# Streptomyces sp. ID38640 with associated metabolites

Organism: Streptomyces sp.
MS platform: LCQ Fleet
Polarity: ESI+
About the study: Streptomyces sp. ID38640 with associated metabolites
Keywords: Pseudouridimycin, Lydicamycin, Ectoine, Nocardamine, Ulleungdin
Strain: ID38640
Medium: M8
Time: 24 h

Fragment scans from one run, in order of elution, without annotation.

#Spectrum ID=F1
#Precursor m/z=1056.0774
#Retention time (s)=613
ProductMz	norm. int. %
1037.582	23
798.929	10
578.048	22
503.872	64
502.912	77
429.976	41
428.998	28
414.837	43
356.101	91
355.181	100
340.827	15
327.298	4
326.271	10
295.059	9
$$$$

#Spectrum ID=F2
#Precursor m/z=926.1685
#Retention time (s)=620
ProductMz	norm. int. %
889.619	100
888.308	16
503.930	12
430.083	25
428.788	13
371.030	8
356.046	6
354.744	4
342.359	5
297.732	4
$$$$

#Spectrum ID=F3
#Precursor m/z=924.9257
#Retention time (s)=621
ProductMz	norm. int. %
888.450	100
666.016	4
650.821	7
518.709	4
462.716	2
444.876	13
430.908	2
428.846	16
354.951	14
281.061	2
$$$$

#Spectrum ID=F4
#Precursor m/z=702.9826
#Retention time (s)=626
ProductMz	norm. int. %
684.244	11
683.226	3
667.129	2
666.461	100
650.811	4
444.880	53
429.363	5
428.680	18
370.685	15
354.732	2
314.115	3
296.713	6
281.236	3
$$$$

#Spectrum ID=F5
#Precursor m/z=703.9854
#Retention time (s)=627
ProductMz	norm. int. %
685.014	30
684.274	2
667.812	78
667.201	100
519.651	9
518.875	5
482.878	3
445.991	59
445.158	42
430.877	2
429.667	14
428.840	14
372.047	18
370.798	21
355.190	4
342.164	2
340.176	2
315.054	6
314.283	3
298.698	2
297.741	4
296.965	18
249.047	4
$$$$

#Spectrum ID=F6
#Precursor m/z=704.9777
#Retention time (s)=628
ProductMz	norm. int. %
686.349	8
685.468	9
668.729	100
668.103	44
667.175	5
652.660	16
503.743	8
464.239	7
462.530	3
446.784	51
445.842	11
444.807	15
430.710	27
428.877	12
389.874	2
372.910	9
372.074	16
370.966	7
356.019	4
316.349	13
314.741	18
298.183	12
297.195	6
283.241	3
281.092	9
240.728	2
207.081	7
$$$$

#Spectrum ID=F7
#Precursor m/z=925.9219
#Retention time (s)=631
ProductMz	norm. int. %
889.433	100
871.986	5
665.997	2
651.507	8
519.036	3
503.723	2
503.091	5
446.030	3
444.384	3
430.026	19
429.051	11
370.930	9
356.074	5
354.980	10
296.869	3
$$$$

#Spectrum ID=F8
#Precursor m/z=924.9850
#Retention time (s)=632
ProductMz	norm. int. %
888.630	100
887.931	25
740.302	2
650.586	9
576.577	11
518.532	9
503.043	2
444.910	9
428.909	49
370.957	13
354.998	21
325.978	2
281.185	3
$$$$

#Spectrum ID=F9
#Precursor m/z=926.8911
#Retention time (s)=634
ProductMz	norm. int. %
890.431	100
652.493	3
579.085	2
576.865	8
430.899	10
429.841	11
428.884	5
372.995	2
372.086	3
355.066	7
$$$$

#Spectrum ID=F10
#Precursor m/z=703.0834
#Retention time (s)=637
ProductMz	norm. int. %
683.968	43
682.966	8
666.478	100
650.379	16
462.660	15
444.737	52
430.859	8
428.906	72
370.969	16
355.013	10
314.205	5
296.862	12
281.287	9
240.064	3
222.930	5
$$$$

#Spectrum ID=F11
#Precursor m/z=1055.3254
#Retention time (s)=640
ProductMz	norm. int. %
1036.339	3
798.105	14
646.831	3
592.532	3
577.123	3
502.816	100
428.904	29
415.880	4
354.966	33
326.954	3
$$$$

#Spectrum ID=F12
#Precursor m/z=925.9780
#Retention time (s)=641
ProductMz	norm. int. %
889.459	100
881.495	7
609.116	3
569.354	10
503.503	5
502.880	5
445.798	6
430.097	11
428.975	8
354.968	12
340.860	3
$$$$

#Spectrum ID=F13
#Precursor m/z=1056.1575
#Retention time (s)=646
ProductMz	norm. int. %
1037.157	29
1018.354	4
799.547	27
783.243	8
689.142	10
577.703	22
503.849	4
502.521	60
430.020	20
429.051	98
372.043	10
356.208	9
354.974	100
344.428	4
340.987	17
327.355	11
325.309	6
$$$$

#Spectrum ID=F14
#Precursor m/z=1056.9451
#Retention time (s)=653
ProductMz	norm. int. %
1056.959	32
1038.712	14
1018.274	18
783.742	10
742.657	7
578.341	17
518.328	6
505.197	50
502.955	57
446.912	4
430.834	19
430.082	6
428.919	52
370.864	64
357.125	16
355.810	34
354.824	100
340.975	12
324.891	8
$$$$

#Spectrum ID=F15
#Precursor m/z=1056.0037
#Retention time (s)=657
ProductMz	norm. int. %
1037.876	4
1037.072	50
1011.702	4
1010.302	13
815.314	5
739.717	18
577.612	4
503.828	21
503.171	32
429.745	24
428.971	36
414.979	7
368.957	5
356.098	100
355.110	100
341.847	17
340.915	9
328.192	6
327.154	9
326.094	9
325.111	22
$$$$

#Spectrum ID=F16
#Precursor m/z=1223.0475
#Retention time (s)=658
ProductMz	norm. int. %
1186.349	100
985.955	26
429.942	13
355.656	25
$$$$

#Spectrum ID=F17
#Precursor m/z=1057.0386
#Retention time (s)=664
ProductMz	norm. int. %
1038.202	90
920.763	4
918.077	12
814.834	4
668.744	10
592.149	14
578.839	3
577.545	7
520.446	11
505.007	18
503.786	17
502.920	31
444.897	23
430.833	7
428.806	100
417.252	6
415.342	11
385.343	4
370.917	71
369.021	3
357.062	5
356.001	7
355.085	53
343.037	3
342.166	20
329.074	4
327.221	15
325.057	21
$$$$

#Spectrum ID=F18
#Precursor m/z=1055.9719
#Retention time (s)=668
ProductMz	norm. int. %
1037.777	35
1037.151	10
1021.303	4
577.698	12
576.238	19
503.697	8
502.974	100
444.911	25
430.278	8
429.306	8
428.698	29
416.032	16
369.105	4
355.951	27
354.814	60
342.123	5
340.966	17
326.183	5
325.271	15
$$$$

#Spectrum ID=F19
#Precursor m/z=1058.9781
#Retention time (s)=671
ProductMz	norm. int. %
668.620	8
650.837	9
594.055	9
592.947	34
520.661	18
518.447	15
505.614	8
504.991	93
447.051	53
446.068	43
431.123	89
430.178	11
429.517	44
418.027	14
401.139	9
371.966	10
370.693	42
359.179	8
358.131	13
357.112	25
355.955	25
355.009	100
341.968	13
327.330	40
326.192	5
$$$$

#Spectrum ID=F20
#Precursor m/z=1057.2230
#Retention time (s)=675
ProductMz	norm. int. %
1038.296	11
862.167	13
798.383	11
578.733	8
577.287	21
503.078	14
444.731	57
430.894	17
429.967	47
428.929	26
416.916	7
370.897	33
369.150	5
356.948	3
356.250	26
355.066	100
342.029	4
340.949	20
327.878	5
327.159	18
325.993	6
325.111	9
$$$$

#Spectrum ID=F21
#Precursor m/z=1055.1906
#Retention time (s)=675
ProductMz	norm. int. %
1036.316	16
666.494	6
502.780	53
428.948	62
415.076	6
371.945	4
354.999	100
341.115	21
$$$$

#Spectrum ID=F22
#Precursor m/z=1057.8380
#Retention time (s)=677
ProductMz	norm. int. %
1039.430	35
1018.765	50
1011.878	19
990.818	13
908.980	5
740.785	7
739.637	27
519.962	9
518.580	4
505.939	11
504.731	22
503.814	40
503.147	50
444.967	7
431.813	27
429.019	19
372.052	18
370.903	80
358.658	6
357.729	25
356.797	9
356.092	100
354.876	92
341.988	27
330.256	50
326.112	4
325.122	12
$$$$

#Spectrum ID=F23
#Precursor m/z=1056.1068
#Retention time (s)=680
ProductMz	norm. int. %
1036.776	10
1009.606	51
577.286	5
576.615	23
504.053	12
503.451	38
502.654	59
429.952	36
428.792	100
414.314	7
368.902	17
356.092	15
355.092	56
344.794	13
342.041	8
341.133	16
327.920	9
327.166	20
$$$$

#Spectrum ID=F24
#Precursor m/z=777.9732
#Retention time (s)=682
ProductMz	norm. int. %
741.630	100
740.869	26
725.427	3
518.791	4
503.832	13
503.206	9
502.577	13
445.748	9
444.698	8
429.810	9
428.910	13
389.379	4
388.378	5
371.712	5
370.909	4
355.874	3
355.025	4
296.702	5
282.097	3
$$$$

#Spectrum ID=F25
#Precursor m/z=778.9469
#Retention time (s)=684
ProductMz	norm. int. %
743.120	4
742.419	100
741.784	23
740.592	2
734.487	2
726.416	9
626.209	4
520.677	13
519.735	8
504.738	20
503.965	10
502.810	11
462.120	3
446.907	2
445.947	2
444.861	5
430.972	13
428.913	11
389.712	2
370.978	8
357.171	7
298.117	8
296.715	7
281.184	15
$$$$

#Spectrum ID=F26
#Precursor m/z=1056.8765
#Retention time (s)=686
ProductMz	norm. int. %
1038.459	24
941.445	13
594.639	17
576.185	5
538.059	3
518.687	15
504.877	26
503.961	6
502.877	14
444.983	38
430.975	3
430.203	34
428.988	55
416.073	2
415.076	6
371.032	31
370.404	2
358.422	5
356.998	38
356.030	24
355.021	100
341.073	8
325.211	9
$$$$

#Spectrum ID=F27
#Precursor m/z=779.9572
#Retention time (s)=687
ProductMz	norm. int. %
744.104	2
743.492	100
742.665	8
520.220	7
505.886	21
505.218	14
504.353	15
503.369	3
446.765	3
429.768	4
373.984	4
372.966	3
371.940	5
371.097	4
283.352	2
$$$$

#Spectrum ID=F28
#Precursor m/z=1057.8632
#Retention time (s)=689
ProductMz	norm. int. %
772.238	22
667.545	25
666.388	6
594.737	8
592.636	22
520.569	10
519.671	22
518.882	44
505.821	36
504.939	9
503.808	15
502.787	26
445.729	65
444.731	10
431.809	20
430.975	50
430.128	49
429.240	25
417.924	5
399.145	15
372.066	52
370.734	90
356.049	42
354.947	100
342.031	39
341.114	25
325.091	18
296.851	14
$$$$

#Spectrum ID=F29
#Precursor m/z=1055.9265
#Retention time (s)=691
ProductMz	norm. int. %
1037.744	9
1037.051	33
1010.210	19
782.287	30
576.895	11
503.733	87
502.704	86
451.201	12
446.148	16
445.503	7
430.008	12
428.979	100
356.218	17
354.928	62
340.978	17
328.167	5
310.339	10
298.975	7
$$$$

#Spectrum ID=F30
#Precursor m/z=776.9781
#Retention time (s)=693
ProductMz	norm. int. %
741.276	2
740.427	100
724.588	2
663.428	5
518.813	18
503.293	4
502.669	34
444.988	6
429.058	13
388.352	3
371.059	20
354.996	16
297.086	6
281.083	14
$$$$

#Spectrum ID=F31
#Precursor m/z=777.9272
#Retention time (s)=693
ProductMz	norm. int. %
741.597	100
740.920	47
519.686	7
503.866	30
503.079	7
445.725	3
444.897	6
429.984	8
428.985	6
372.011	14
370.817	8
356.024	4
355.027	4
341.174	4
298.727	2
282.157	3
281.238	4
$$$$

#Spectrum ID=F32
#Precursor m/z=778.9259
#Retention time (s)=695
ProductMz	norm. int. %
742.510	100
740.534	2
521.028	5
504.657	18
503.779	4
446.676	4
445.043	2
430.964	10
428.865	3
372.942	3
371.002	11
357.088	5
297.774	3
283.165	5
281.057	4
$$$$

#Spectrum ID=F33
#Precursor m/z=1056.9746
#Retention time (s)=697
ProductMz	norm. int. %
1039.669	24
1038.546	29
816.885	15
801.078	6
798.191	11
741.051	8
666.658	12
592.570	11
579.241	19
518.558	31
504.829	28
503.855	24
502.669	82
444.839	42
431.175	25
430.173	12
428.897	70
370.915	97
357.054	33
355.055	100
342.831	3
342.096	8
341.082	71
339.154	6
325.354	24
$$$$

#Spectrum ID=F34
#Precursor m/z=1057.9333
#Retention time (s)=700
ProductMz	norm. int. %
1039.660	89
741.478	42
594.701	29
592.777	22
579.870	22
519.767	41
505.079	8
486.715	13
444.768	32
430.809	22
430.025	100
429.123	29
371.973	44
371.081	17
357.934	8
357.131	29
356.257	32
342.003	31
326.980	10
$$$$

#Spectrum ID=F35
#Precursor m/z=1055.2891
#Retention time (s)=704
ProductMz	norm. int. %
1035.933	13
1010.798	20
739.048	11
576.321	3
502.846	64
428.865	29
415.264	8
355.046	100
354.293	9
$$$$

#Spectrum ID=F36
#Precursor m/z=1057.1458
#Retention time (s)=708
ProductMz	norm. int. %
1038.472	51
1022.493	5
965.595	6
919.943	15
722.481	4
666.067	7
592.935	5
578.508	5
518.948	9
518.197	8
504.757	35
502.872	18
485.657	8
444.891	42
430.026	27
428.940	100
416.126	4
386.130	5
372.160	5
370.838	57
356.976	21
355.989	11
355.019	78
341.265	13
340.658	12
326.940	5
326.067	5
325.170	4
$$$$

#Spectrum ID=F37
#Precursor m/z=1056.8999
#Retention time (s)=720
ProductMz	norm. int. %
1037.890	8
1018.232	14
965.768	6
740.572	19
520.323	9
518.544	4
504.720	19
503.053	6
444.811	59
431.071	39
430.058	13
428.881	89
414.822	6
370.821	26
357.201	7
356.030	10
354.997	100
341.020	18
325.309	40
297.044	7
$$$$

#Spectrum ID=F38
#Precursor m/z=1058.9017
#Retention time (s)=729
ProductMz	norm. int. %
594.592	6
519.689	13
518.762	32
505.904	11
502.789	11
446.847	13
445.783	6
445.079	19
433.045	38
430.995	6
430.024	4
417.202	21
372.943	55
371.952	47
370.808	100
357.208	6
356.152	16
354.904	44
343.199	8
341.195	26
326.312	31
$$$$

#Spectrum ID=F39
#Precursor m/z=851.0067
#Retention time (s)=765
ProductMz	norm. int. %
814.474	100
595.376	3
593.051	10
576.562	22
518.893	4
502.603	7
444.959	4
388.359	3
354.945	19
296.994	6
281.281	2
265.073	4
$$$$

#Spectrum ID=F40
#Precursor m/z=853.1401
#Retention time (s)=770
ProductMz	norm. int. %
816.810	57
816.189	100
800.504	7
594.552	4
578.478	13
503.803	10
446.691	3
429.327	10
357.016	6
355.899	6
354.815	17
299.041	5
296.814	10
268.160	4
267.220	5
$$$$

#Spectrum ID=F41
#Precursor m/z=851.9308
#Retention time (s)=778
ProductMz	norm. int. %
815.572	100
814.744	15
799.641	5
593.637	2
577.634	3
576.834	3
503.861	6
502.777	5
446.373	3
445.747	2
430.020	4
372.168	3
356.045	4
355.049	11
340.839	3
$$$$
